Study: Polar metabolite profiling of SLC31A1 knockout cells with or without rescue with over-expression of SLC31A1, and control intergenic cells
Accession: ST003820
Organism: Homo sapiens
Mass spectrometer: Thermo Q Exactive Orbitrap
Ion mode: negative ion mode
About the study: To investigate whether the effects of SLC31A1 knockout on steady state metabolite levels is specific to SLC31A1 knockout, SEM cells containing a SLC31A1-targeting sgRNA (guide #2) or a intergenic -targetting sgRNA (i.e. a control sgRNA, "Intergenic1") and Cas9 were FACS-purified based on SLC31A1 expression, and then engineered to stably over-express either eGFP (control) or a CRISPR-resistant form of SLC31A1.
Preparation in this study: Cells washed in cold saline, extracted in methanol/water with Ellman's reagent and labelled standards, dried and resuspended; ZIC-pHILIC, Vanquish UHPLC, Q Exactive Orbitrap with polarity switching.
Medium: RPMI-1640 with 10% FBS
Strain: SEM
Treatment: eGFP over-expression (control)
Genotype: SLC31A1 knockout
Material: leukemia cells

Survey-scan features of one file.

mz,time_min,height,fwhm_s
258.095,4.19,4.3e6,17
123.986,4.19,3.7e6,30
110.991,4.22,4.7e7,43
215.995,4.22,6.2e6,106
233.981,4.22,4.1e6,17
154.985,4.25,1.5e7,91
153.993,4.25,1.3e7,8
257.970,4.27,2.7e7,77
151.981,4.27,8.5e6,110
257.960,4.27,3.9e6,10
175.010,4.27,3.9e6,35
261.973,4.30,6.1e6,41
352.971,4.33,2.2e7,94
134.007,4.33,4.0e6,17
153.993,4.35,1.3e7,6
204.979,4.38,7.5e6,95
123.994,4.38,7.0e6,83
258.092,4.38,4.8e6,5
258.985,4.40,4.1e8,105
257.993,4.40,1.3e7,64
138.986,4.41,3.9e8,83
275.979,4.41,6.7e7,103
201.021,4.41,4.3e6,27
201.002,4.41,4.1e6,40
124.987,4.41,3.9e6,24
197.987,4.43,1.4e8,110
351.979,4.43,3.1e7,105
301.011,4.43,9.1e6,49
154.993,4.43,4.1e6,6
257.982,4.46,3.1e9,105
229.987,4.46,3.4e8,105
259.984,4.46,3.1e8,105
259.977,4.46,2.8e8,105
260.993,4.46,5.6e7,103
196.979,4.46,3.2e7,110
231.990,4.46,2.8e7,103
242.982,4.46,1.8e7,94
232.974,4.46,1.8e7,102
199.010,4.46,1.8e7,105
123.999,4.46,1.2e7,102
